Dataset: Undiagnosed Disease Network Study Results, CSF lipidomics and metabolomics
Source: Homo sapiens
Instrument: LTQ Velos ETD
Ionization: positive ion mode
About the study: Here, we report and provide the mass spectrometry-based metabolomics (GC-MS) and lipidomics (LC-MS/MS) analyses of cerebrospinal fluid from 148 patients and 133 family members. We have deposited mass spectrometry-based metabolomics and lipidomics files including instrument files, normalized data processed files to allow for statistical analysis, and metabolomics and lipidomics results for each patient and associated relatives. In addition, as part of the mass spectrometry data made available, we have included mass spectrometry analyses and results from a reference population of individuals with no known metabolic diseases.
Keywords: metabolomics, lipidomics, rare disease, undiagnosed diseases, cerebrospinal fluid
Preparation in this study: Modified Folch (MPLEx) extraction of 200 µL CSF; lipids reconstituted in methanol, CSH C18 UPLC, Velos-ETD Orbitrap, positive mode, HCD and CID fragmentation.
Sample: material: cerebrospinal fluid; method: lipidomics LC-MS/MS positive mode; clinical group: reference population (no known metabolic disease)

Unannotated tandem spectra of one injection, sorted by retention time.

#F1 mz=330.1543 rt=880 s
++++ above 70% of base peak: [186.1388]
+++ 30-70%: [268.3338 270.1390 312.3201]
++ 10-30%: [145.1859 207.1133 269.3048 272.0745 311.2137 313.1866]

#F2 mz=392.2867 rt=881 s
++++ above 70% of base peak: [91.0973]
++ 10-30%: [149.0226]
+ below 10%: [91.0755 184.0710 275.9475 341.3000 366.0097 387.7489]

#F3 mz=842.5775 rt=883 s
++++ above 70% of base peak: [784.5036]
+++ 30-70%: [515.6795 739.4962 782.3986 806.4332 824.5399 825.7084]
++ 10-30%: [674.5466 796.7084 823.9374]

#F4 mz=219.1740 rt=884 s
++++ above 70% of base peak: [159.1327 203.1617]
+++ 30-70%: [177.9751]
++ 10-30%: [57.9198 121.0684 160.0456 161.0685 177.1270 201.1968]
+ below 10%: [172.2003]

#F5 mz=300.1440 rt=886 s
++++ above 70% of base peak: [283.2109]
+++ 30-70%: [282.2111]
++ 10-30%: [144.1370 240.1365 242.0116 258.2947]
+ below 10%: [180.0235 224.2089 245.0942 267.9795]

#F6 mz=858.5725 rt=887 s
++++ above 70% of base peak: [773.1899 800.7394 822.2679 840.4292 841.4978]
+++ 30-70%: [743.0365 798.6499 799.7259 812.4465 849.4913]

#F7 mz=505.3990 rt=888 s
++++ above 70% of base peak: [488.4450 497.0594]
+++ 30-70%: [407.3343 447.1783 469.2203 487.5015]
++ 10-30%: [387.0639 445.3484 446.1316 469.9457]

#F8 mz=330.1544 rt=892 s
++++ above 70% of base peak: [330.1529]
++ 10-30%: [186.0574 268.2851]
+ below 10%: [258.0066 269.2609 270.1712 272.2110 311.2614 312.2264 313.1753]

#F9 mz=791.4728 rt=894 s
++++ above 70% of base peak: [433.2702]
+++ 30-70%: [439.1285 495.1911 791.4661]
++ 10-30%: [195.0413]
+ below 10%: [120.9658 329.7802 498.1243 564.0911 740.8938]

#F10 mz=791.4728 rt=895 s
++++ above 70% of base peak: [733.3553]
+ below 10%: [433.1436 491.2006 509.2698 510.1738 706.0104 731.1204 755.4792 773.3882 774.4624]

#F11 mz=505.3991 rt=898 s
++++ above 70% of base peak: [407.2535 497.0973]
+++ 30-70%: [487.2512 488.2972]
++ 10-30%: [193.1306 283.1964 408.4151 445.3419 447.8368 469.4213]

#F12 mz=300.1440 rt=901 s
++++ above 70% of base peak: [283.2274]
+++ 30-70%: [282.2328]
++ 10-30%: [214.8976 217.9254 242.0357 256.7447 258.1280 264.1238 265.1460]
+ below 10%: [212.1191]

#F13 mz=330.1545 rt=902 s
++++ above 70% of base peak: [185.9940]
+++ 30-70%: [268.2423 270.2148 312.1806]
++ 10-30%: [145.1592 207.2529 258.0566 269.2709 272.0063 313.1347]

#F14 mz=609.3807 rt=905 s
++++ above 70% of base peak: [419.2097]
+++ 30-70%: [475.2693 551.3687 591.2599]
++ 10-30%: [363.2397 549.0781 553.2186 573.1635 574.8788 592.4930]

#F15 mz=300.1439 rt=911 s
++++ above 70% of base peak: [282.2068 283.1867]
+++ 30-70%: [241.0013 242.0855]
++ 10-30%: [240.1505 243.0969 245.0137 281.3450]
+ below 10%: [226.2020 229.0687]

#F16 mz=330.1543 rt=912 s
++++ above 70% of base peak: [330.1541]
++ 10-30%: [185.9500 270.1795]
+ below 10%: [145.1075 207.0968 258.0795 268.2921 311.1625 312.2397 313.2187]

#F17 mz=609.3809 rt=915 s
++++ above 70% of base peak: [609.3725]
+++ 30-70%: [549.1157 550.9977 552.0027 592.4086]
++ 10-30%: [355.0593 475.2818 553.3827 573.0045 591.5433]

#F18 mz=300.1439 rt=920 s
++++ above 70% of base peak: [283.3309]
++ 10-30%: [168.1253 188.0927 223.2047 239.9200 241.0404 242.1126 258.1888 259.0220]
+ below 10%: [190.0858]

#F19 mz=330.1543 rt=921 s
++++ above 70% of base peak: [186.0773]
+++ 30-70%: [145.0892 207.1626 268.3101 270.2110 311.2124 312.2036 313.1524]
++ 10-30%: [269.2828 271.9539]

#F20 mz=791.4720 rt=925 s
++++ above 70% of base peak: [607.4111]
+++ 30-70%: [439.1281 495.1904 791.4691]
++ 10-30%: [441.2385]
+ below 10%: [184.0746 369.1804 419.2565 733.4162 745.4836]

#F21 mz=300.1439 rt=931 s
++++ above 70% of base peak: [242.2146 283.2771]
+++ 30-70%: [212.1836 265.2113]
++ 10-30%: [153.0907 159.0939 216.2562 240.0401 240.9026 272.7593]

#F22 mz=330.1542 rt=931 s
++++ above 70% of base peak: [186.0473 270.1603]
+++ 30-70%: [207.1271 268.2126 272.1000 311.2060 312.1846 313.1408]
++ 10-30%: [258.1032 269.1144]

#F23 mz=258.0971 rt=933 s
++++ above 70% of base peak: [240.1660 241.1774]
+++ 30-70%: [186.1199 198.0543]
++ 10-30%: [190.1833 201.1884 215.0185 216.7762 222.0493 230.2018]

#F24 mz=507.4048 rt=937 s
++++ above 70% of base peak: [448.4189 489.3129]
+++ 30-70%: [225.0190 253.0715 395.0564 447.1887 464.3177 477.3288 490.2642 498.7959]

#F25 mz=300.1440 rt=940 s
++++ above 70% of base peak: [283.1354]
+++ 30-70%: [282.1437]
++ 10-30%: [240.1327 241.0533 242.2131 254.2104 272.1985]
+ below 10%: [81.0424 213.0978 215.1152]

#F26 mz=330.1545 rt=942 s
++++ above 70% of base peak: [186.0395]
+++ 30-70%: [268.2915 270.2406 312.1760]
++ 10-30%: [145.1249 207.1418 255.1932 258.0617 311.2851 313.1469]

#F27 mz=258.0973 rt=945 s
++++ above 70% of base peak: [241.2118]
+++ 30-70%: [183.2271 186.1253 198.1180 198.9929 217.0125 239.2678]
++ 10-30%: [177.1900 215.0382 230.2899]

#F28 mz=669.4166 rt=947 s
++++ above 70% of base peak: [611.4665 613.3052]
++ 10-30%: [369.2529 651.6348]
+ below 10%: [553.2150 557.1993 606.4232 610.2615 634.4856 652.5444]

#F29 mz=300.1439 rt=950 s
++++ above 70% of base peak: [283.2617]
+++ 30-70%: [240.2256 242.1688 282.2530]
++ 10-30%: [210.1882 241.1419]
+ below 10%: [150.1783 215.0968 245.2370 265.0325]

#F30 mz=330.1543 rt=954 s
++++ above 70% of base peak: [186.0222]
+++ 30-70%: [145.0960 270.3113 312.2598]
++ 10-30%: [207.0751 255.2418 258.0884 272.1785 311.2261 313.1363]

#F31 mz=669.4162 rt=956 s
++++ above 70% of base peak: [369.1822 613.2701]
+++ 30-70%: [557.2056]
++ 10-30%: [181.0257 208.0048 210.7656 293.1062 313.1210 424.9086 480.7217]

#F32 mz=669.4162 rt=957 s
++++ above 70% of base peak: [613.3066]
++ 10-30%: [651.6299]
+ below 10%: [553.1841 584.4001 609.1149 610.8864 611.6068 633.3701 650.7370 652.6206]

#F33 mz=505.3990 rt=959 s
++++ above 70% of base peak: [496.9745]
+++ 30-70%: [487.3809 488.4100]
++ 10-30%: [385.1534 386.3605 414.8021 447.1700 467.3859 468.8527 469.4841]

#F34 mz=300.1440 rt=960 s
++++ above 70% of base peak: [283.1895]
+++ 30-70%: [240.1850 242.2200 243.0650 282.2661]
++ 10-30%: [191.8435 200.1254 273.0131]
+ below 10%: [181.9835 232.2535]

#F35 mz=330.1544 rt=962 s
++++ above 70% of base peak: [186.0364]
+++ 30-70%: [258.1389 268.2612 270.1801]
++ 10-30%: [145.0542 207.0886 269.2630 272.1885 311.2693 312.2718]

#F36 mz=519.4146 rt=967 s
++++ above 70% of base peak: [501.3944]
+++ 30-70%: [461.2958]
++ 10-30%: [401.1519 403.1024 433.8952 459.0669 460.2978 475.6795 483.0789 484.0968]

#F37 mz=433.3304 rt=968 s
++++ above 70% of base peak: [127.0621 141.0915 275.0317 289.0535]
+++ 30-70%: [85.1042]
++ 10-30%: [99.0737 148.9950 293.1519 307.1133 416.2178]

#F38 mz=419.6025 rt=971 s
++++ above 70% of base peak: [100.1120]
++ 10-30%: [119.1290]

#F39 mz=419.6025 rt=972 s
++++ above 70% of base peak: [100.0817]
+ below 10%: [119.1224 275.1450]

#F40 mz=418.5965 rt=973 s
++++ above 70% of base peak: [347.2563]
+ below 10%: [101.1184 344.7457]

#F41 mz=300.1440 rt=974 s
++++ above 70% of base peak: [283.1701]
+++ 30-70%: [239.9715 241.2927 256.3002]
++ 10-30%: [106.0770 108.1082 168.0970 231.1081 254.2643 284.1722]

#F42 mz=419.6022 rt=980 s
++++ above 70% of base peak: [100.1119]
+ below 10%: [119.1289]

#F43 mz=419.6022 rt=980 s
++++ above 70% of base peak: [100.0837]
+ below 10%: [101.1040 275.1009]

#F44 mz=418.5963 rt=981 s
++++ above 70% of base peak: [100.1234]

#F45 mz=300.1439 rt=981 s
++++ above 70% of base peak: [283.2702]
+++ 30-70%: [232.1986 282.1669]
++ 10-30%: [127.1505 229.2616 239.1011 241.7511 244.1690 254.1034 258.0374]

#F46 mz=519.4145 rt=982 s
++++ above 70% of base peak: [501.3835]
+++ 30-70%: [483.1684]
++ 10-30%: [311.2258 403.0016 433.9844 459.3203 461.2384 477.0469 491.2504 502.3159]

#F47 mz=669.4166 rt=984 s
++++ above 70% of base peak: [611.2601]
+++ 30-70%: [613.1869]
+ below 10%: [311.3296 548.0052 609.3901 612.3658 651.3208 652.4752]

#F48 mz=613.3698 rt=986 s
++++ above 70% of base peak: [501.2460]
+++ 30-70%: [500.2433]
++ 10-30%: [557.3090]
+ below 10%: [443.1742 444.1810 445.1839 499.2382 556.3058]

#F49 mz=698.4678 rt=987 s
++++ above 70% of base peak: [499.2386 555.3023]
++ 10-30%: [311.2940 611.3622]
+ below 10%: [140.9934 349.9107 376.1240 527.3986 553.0048]

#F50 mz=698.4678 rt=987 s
++++ above 70% of base peak: [611.3575]
+ below 10%: [470.4644 481.4005 613.3010 638.4166 639.3044 640.5811 680.4853 681.5764]

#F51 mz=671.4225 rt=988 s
++++ above 70% of base peak: [559.3328 612.4043]
+++ 30-70%: [613.4343 615.4124]
++ 10-30%: [431.2004 487.3133 503.2288 541.3423 611.3276 653.4161]

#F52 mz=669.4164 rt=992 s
++++ above 70% of base peak: [611.3047]
++ 10-30%: [613.2725]
+ below 10%: [430.2238 473.4409 554.1981 557.4582 609.0482 633.6299 650.3817 653.5182]

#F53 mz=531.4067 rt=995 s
++++ above 70% of base peak: [345.1848]
+++ 30-70%: [273.1580 291.1276 513.3024]
+ below 10%: [111.0910 125.1427 167.1727 185.2035]

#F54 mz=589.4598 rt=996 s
++++ above 70% of base peak: [531.4254]
+++ 30-70%: [589.4658]
++ 10-30%: [469.3231 529.2359 571.5018 572.4637]
+ below 10%: [504.2969 530.3661 551.4678 553.2988]

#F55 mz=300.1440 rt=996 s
++++ above 70% of base peak: [300.1412]
++ 10-30%: [240.1298 282.0455]
+ below 10%: [164.0620 213.0651 243.8561 258.2031 258.9470 283.1849 291.2506]

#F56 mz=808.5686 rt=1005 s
++++ above 70% of base peak: [650.4057]
+++ 30-70%: [649.4445]
++ 10-30%: [184.0072 537.2986 621.4103 648.5483 666.3831 762.5489]
+ below 10%: [606.3955 620.4377]

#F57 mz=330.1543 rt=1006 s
++++ above 70% of base peak: [330.1552]
+++ 30-70%: [186.1032]
++ 10-30%: [270.3362]
+ below 10%: [145.1035 207.0024 237.2465 258.1852 311.3096 312.3244 313.1761]

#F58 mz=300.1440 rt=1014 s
++++ above 70% of base peak: [283.1394]
+++ 30-70%: [282.3461]
++ 10-30%: [70.0783 99.0806 179.0794 189.0815 200.0801 225.0865 244.9216 261.9282]

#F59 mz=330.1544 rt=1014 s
++++ above 70% of base peak: [185.9934]
+++ 30-70%: [268.2484 270.2455 312.1567]
++ 10-30%: [145.1596 207.1764 258.1154 272.2035 311.2408 313.2363]

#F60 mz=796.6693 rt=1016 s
++++ above 70% of base peak: [496.5221]
+++ 30-70%: [196.0479 440.1343 496.1972]
++ 10-30%: [195.0418]
+ below 10%: [165.0313 441.1385 495.5169 497.1999]

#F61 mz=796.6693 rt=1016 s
++++ above 70% of base peak: [496.3613]
++ 10-30%: [740.4908]
+ below 10%: [497.1829]

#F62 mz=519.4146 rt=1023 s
++++ above 70% of base peak: [501.5005]
+++ 30-70%: [459.1196 461.6694 502.3283]
++ 10-30%: [311.1746 401.1435 477.5475 483.1689 484.1325 500.6581]

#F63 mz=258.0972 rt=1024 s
++++ above 70% of base peak: [241.1081]
+++ 30-70%: [183.2048 240.1586]
++ 10-30%: [139.9967 143.1338 173.0113 190.1017 194.1888 215.2285 223.1006]

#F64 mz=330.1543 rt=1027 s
++++ above 70% of base peak: [186.0506 270.2463]
+++ 30-70%: [207.0782 268.2424 312.1917]
++ 10-30%: [145.1624 238.2370 272.2048 311.3022 313.2593]

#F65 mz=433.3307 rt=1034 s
++++ above 70% of base peak: [141.1064 275.0462 289.0687]
+++ 30-70%: [85.0849 127.0953]
++ 10-30%: [99.0457 149.0479 293.2096 307.1131 415.3977]

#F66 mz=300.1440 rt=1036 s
++++ above 70% of base peak: [283.1376]
+++ 30-70%: [282.0845]
++ 10-30%: [200.0178 214.8326 240.0882 254.3150 255.1018 256.2058]
+ below 10%: [222.2658 257.9136]

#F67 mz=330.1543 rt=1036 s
++++ above 70% of base peak: [186.0756]
+++ 30-70%: [145.0448 270.1206]
++ 10-30%: [207.1667 238.1517 258.2405 272.1252 311.3050 312.2379 313.1523]

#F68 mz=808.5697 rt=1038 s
++++ above 70% of base peak: [621.3876 650.4023]
+++ 30-70%: [184.0237 537.2770 666.4138 762.5289]
++ 10-30%: [222.0231 606.3478 620.4031 649.4178]

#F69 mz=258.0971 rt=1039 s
++++ above 70% of base peak: [240.2180 241.1721]
+++ 30-70%: [198.0832 199.0724]
++ 10-30%: [140.1826 156.1433 183.2242 212.1824 217.1731 223.0534]

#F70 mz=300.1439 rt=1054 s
++++ above 70% of base peak: [283.1792]
+++ 30-70%: [282.2619]
++ 10-30%: [128.9889 168.0588 204.7808 214.7480 241.2196]
+ below 10%: [106.0799 241.9206 265.0868]

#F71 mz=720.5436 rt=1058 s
++++ above 70% of base peak: [184.0207]
+++ 30-70%: [185.0478]
++ 10-30%: [186.1181]
+ below 10%: [660.4999 661.4432 662.5231 684.8510 702.4436 703.4202]

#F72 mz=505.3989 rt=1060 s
++++ above 70% of base peak: [496.7847]
+++ 30-70%: [445.3794 487.9882 497.4403]
++ 10-30%: [346.7761 385.1343 387.0880 403.6620 447.1635 486.9966]

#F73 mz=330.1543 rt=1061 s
++++ above 70% of base peak: [186.0601 270.2219]
+++ 30-70%: [145.0961 207.1532 268.2496 312.2707 313.2396]
++ 10-30%: [269.1777 272.1851 311.2737]

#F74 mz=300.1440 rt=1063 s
++++ above 70% of base peak: [283.2715]
+++ 30-70%: [171.1727 199.0206 199.9678 240.0670 242.2566 244.1513 255.7773 257.2348 266.2299]

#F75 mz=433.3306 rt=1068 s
++++ above 70% of base peak: [141.0714 275.1442 289.0720]
+++ 30-70%: [85.0618 127.0575]
++ 10-30%: [99.0580 149.0690 293.0678 307.1929 416.2515]

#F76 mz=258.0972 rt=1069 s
++++ above 70% of base peak: [240.1773]
+++ 30-70%: [241.1615]
++ 10-30%: [130.9745 168.1089 174.0872 186.0406 189.9125 196.2205 197.9222 200.0524]

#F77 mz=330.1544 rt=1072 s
++++ above 70% of base peak: [185.9413]
+++ 30-70%: [268.2187 270.2730 311.2225 312.3025]
++ 10-30%: [144.9813 207.1863 258.1006 272.0724 313.1411]

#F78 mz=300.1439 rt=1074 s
++++ above 70% of base peak: [283.2051]
+++ 30-70%: [240.0531 244.9477 254.2070]
++ 10-30%: [168.0936 171.0313 223.0504 243.1530 250.2191 273.3442]

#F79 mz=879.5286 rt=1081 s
++++ above 70% of base peak: [579.3813]
+++ 30-70%: [613.2689]
++ 10-30%: [313.1200 369.1827 391.2245 557.2071 669.3315]
+ below 10%: [181.0261 580.3856 614.2738]

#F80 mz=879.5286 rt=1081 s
++++ above 70% of base peak: [579.3460]
++ 10-30%: [669.2772 823.3793]
+ below 10%: [580.0375 613.1938]

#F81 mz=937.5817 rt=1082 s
++++ above 70% of base peak: [879.5471]
++ 10-30%: [877.4716 878.5117 919.7743]
+ below 10%: [729.8036 821.4827 852.6623 888.6291 901.3596 920.7049]

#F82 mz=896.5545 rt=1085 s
++++ above 70% of base peak: [838.4119]
+++ 30-70%: [896.5425]
++ 10-30%: [839.3792]
+ below 10%: [778.4413 780.5732 837.4617 840.3915 846.4163 878.5765 879.5100]

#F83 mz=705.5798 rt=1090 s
++++ above 70% of base peak: [184.0732]
++ 10-30%: [185.0768 186.0775]
+ below 10%: [124.9996]

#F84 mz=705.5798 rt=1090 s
++++ above 70% of base peak: [184.0611]
++ 10-30%: [185.0511 186.0585 687.5978]
+ below 10%: [686.6023]

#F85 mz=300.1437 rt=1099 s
++++ above 70% of base peak: [283.1807]
++ 10-30%: [254.3165]
+ below 10%: [118.1109 152.1638 181.1402 210.0878 226.2733 240.1628 241.0344 283.7978]

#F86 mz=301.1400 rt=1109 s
++++ above 70% of base peak: [301.1369]
+++ 30-70%: [240.2196]
++ 10-30%: [171.1911 245.2647 283.0629]
+ below 10%: [137.1149 197.1932 240.9001 241.9758 259.9857]

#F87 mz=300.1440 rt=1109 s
++++ above 70% of base peak: [283.2185]
+++ 30-70%: [244.1386 256.1353 266.1241 282.2250]
++ 10-30%: [194.1757 216.2612 226.0278 245.0166 258.0691]

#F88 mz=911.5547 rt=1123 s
++++ above 70% of base peak: [611.4066]
+++ 30-70%: [245.0937 311.2581 401.2086]
++ 10-30%: [189.0311 281.2475]
+ below 10%: [241.0625 301.1560]

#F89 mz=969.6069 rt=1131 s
++++ above 70% of base peak: [611.4072]
++ 10-30%: [311.2580 401.2089]
+ below 10%: [189.0308 245.0938 281.2475 701.3607]

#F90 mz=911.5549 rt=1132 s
++++ above 70% of base peak: [611.4071]
+++ 30-70%: [245.0939 311.2583 401.2089]
++ 10-30%: [189.0312 281.2477]
+ below 10%: [241.0624 301.1564]

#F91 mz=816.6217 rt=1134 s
++++ above 70% of base peak: [502.3300]
+++ 30-70%: [478.3291]
++ 10-30%: [146.9819 184.0734]
+ below 10%: [162.8652 271.0391 353.1368 377.4557 415.8060 584.4500]

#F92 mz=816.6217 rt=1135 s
++++ above 70% of base peak: [502.2921 758.5564]
+++ 30-70%: [780.4965]
++ 10-30%: [478.3644 781.4947 799.6106]
+ below 10%: [633.5070 675.5467 797.6748 798.7045]

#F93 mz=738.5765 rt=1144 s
++++ above 70% of base peak: [703.5954 721.4676]
+++ 30-70%: [493.4023 679.4674 680.6472 695.5125 702.5312 720.6750]
++ 10-30%: [467.4746 495.4432]

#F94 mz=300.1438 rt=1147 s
++++ above 70% of base peak: [282.2524 283.3239]
+++ 30-70%: [137.1647 214.8719]
++ 10-30%: [106.1070 226.2540 240.1761 241.1256 255.2058 258.1043]

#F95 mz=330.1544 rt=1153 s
++++ above 70% of base peak: [330.1569]
++ 10-30%: [145.1616 185.9917 270.0439 312.1865]
+ below 10%: [207.1107 258.1846 272.0797 311.3726 313.1871]

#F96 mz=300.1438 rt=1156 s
++++ above 70% of base peak: [283.2634]
++ 10-30%: [238.9526 240.2574 242.8926 245.0168 253.2477 263.7424 271.2202 282.2778]
+ below 10%: [258.2630]

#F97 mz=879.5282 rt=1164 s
++++ above 70% of base peak: [579.3813]
+++ 30-70%: [613.2690]
++ 10-30%: [313.1200 369.1827 391.2245 557.2071 580.3850 669.3315]
+ below 10%: [181.0261 614.2733]

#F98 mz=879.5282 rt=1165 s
++++ above 70% of base peak: [579.3901]
++ 10-30%: [669.3680 823.4988]
+ below 10%: [613.2861]

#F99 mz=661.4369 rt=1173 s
++++ above 70% of base peak: [549.3123 605.3749]
+++ 30-70%: [661.4379]
++ 10-30%: [493.2501]
+ below 10%: [437.1876]

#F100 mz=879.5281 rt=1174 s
++++ above 70% of base peak: [579.3806]
+++ 30-70%: [613.2680]
++ 10-30%: [313.1196 369.1823 391.2240 557.2062 669.3306]
+ below 10%: [181.0259 195.0415 405.2393]

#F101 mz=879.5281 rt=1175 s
++++ above 70% of base peak: [579.3177]
++ 10-30%: [669.2784 823.3834]
+ below 10%: [405.2000 613.2097 794.4951]

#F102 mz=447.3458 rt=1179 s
++++ above 70% of base peak: [141.1420 290.1371]
+++ 30-70%: [85.1020 142.1121 289.1561 308.1930]
++ 10-30%: [86.0948 99.1131 100.1228 307.1696]

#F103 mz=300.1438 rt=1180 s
++++ above 70% of base peak: [282.2540 283.2263]
++ 10-30%: [240.1363 240.9968 272.1056]
+ below 10%: [136.1469 168.1400 179.2008 208.1791 263.9902]

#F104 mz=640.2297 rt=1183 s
++++ above 70% of base peak: [237.0247]
++ 10-30%: [311.0345 371.0366]
+ below 10%: [207.0183 354.9830 385.0294 459.0505 519.1273 533.1122]

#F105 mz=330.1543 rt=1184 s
++++ above 70% of base peak: [330.1544]
+++ 30-70%: [186.0223]
++ 10-30%: [207.1137 311.2408]
+ below 10%: [145.1560 256.2935 258.2151 270.3392 312.2518 313.2092]

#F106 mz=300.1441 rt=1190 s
++++ above 70% of base peak: [283.1643]
+++ 30-70%: [282.2912]
++ 10-30%: [95.1008 241.2144 268.1873]
+ below 10%: [104.9334 156.0764 181.8432 212.0088 270.2650]

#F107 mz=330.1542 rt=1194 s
++++ above 70% of base peak: [186.0639]
+++ 30-70%: [145.1112 207.1656 268.2247 270.0839 311.1721 312.2153]
++ 10-30%: [258.0675 269.1330 313.0263]

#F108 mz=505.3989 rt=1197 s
++++ above 70% of base peak: [496.8156]
+++ 30-70%: [497.4513]
++ 10-30%: [421.0855 444.7307 445.6503 447.3449 470.0261 488.3739]
+ below 10%: [362.3460 469.1935]

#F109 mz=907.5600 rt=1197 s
++++ above 70% of base peak: [607.4119]
+++ 30-70%: [613.2683]
++ 10-30%: [313.1199 369.1825 419.2558 557.2066 669.3311]
+ below 10%: [181.0260 283.1092 551.3500]

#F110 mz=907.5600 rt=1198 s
++++ above 70% of base peak: [607.4335]
++ 10-30%: [669.3461 851.5036]
+ below 10%: [613.2717]

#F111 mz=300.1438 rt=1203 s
++++ above 70% of base peak: [283.1733]
+++ 30-70%: [240.1365 282.1975]
++ 10-30%: [106.1044 185.8624 195.8441 242.9286 245.1173 264.3318]
+ below 10%: [214.1880]

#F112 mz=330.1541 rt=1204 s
++++ above 70% of base peak: [186.0024 268.2253]
+++ 30-70%: [145.0904 258.0893 270.1461 312.2312 313.1003]
++ 10-30%: [207.1496 269.2271 311.2848]

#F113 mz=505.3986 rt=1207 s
++++ above 70% of base peak: [497.1389]
+++ 30-70%: [487.4168 488.4740]
++ 10-30%: [177.1958 183.0824 253.1518 417.2443 447.3833]
+ below 10%: [379.1529 484.7989]

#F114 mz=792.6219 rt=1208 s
++++ above 70% of base peak: [264.2685]
++ 10-30%: [184.0733 252.2686 478.3295]
+ below 10%: [104.1067 282.2795 612.6090 614.6239 630.6173]

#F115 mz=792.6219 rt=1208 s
++++ above 70% of base peak: [612.6043]
+++ 30-70%: [264.3010 630.6472]
++ 10-30%: [478.3001 734.6924]
+ below 10%: [600.6127 614.6926 651.5484 756.7028 774.6418]

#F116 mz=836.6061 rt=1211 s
++++ above 70% of base peak: [184.0329]
++ 10-30%: [185.0104 580.3078]
+ below 10%: [186.0504 478.3001 479.3284 554.2158 579.3798 798.5666 800.6502]

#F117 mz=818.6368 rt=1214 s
++++ above 70% of base peak: [760.6047]
++ 10-30%: [478.4196 504.2883 638.5736 759.5791]
+ below 10%: [262.2715 656.6520 758.6851 782.5248 783.5604]

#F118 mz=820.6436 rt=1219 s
++++ above 70% of base peak: [183.9864 782.6065]
+++ 30-70%: [762.7226]
++ 10-30%: [504.3987 651.5925 761.6329 783.6033]
+ below 10%: [478.4092 640.7654 803.5891]
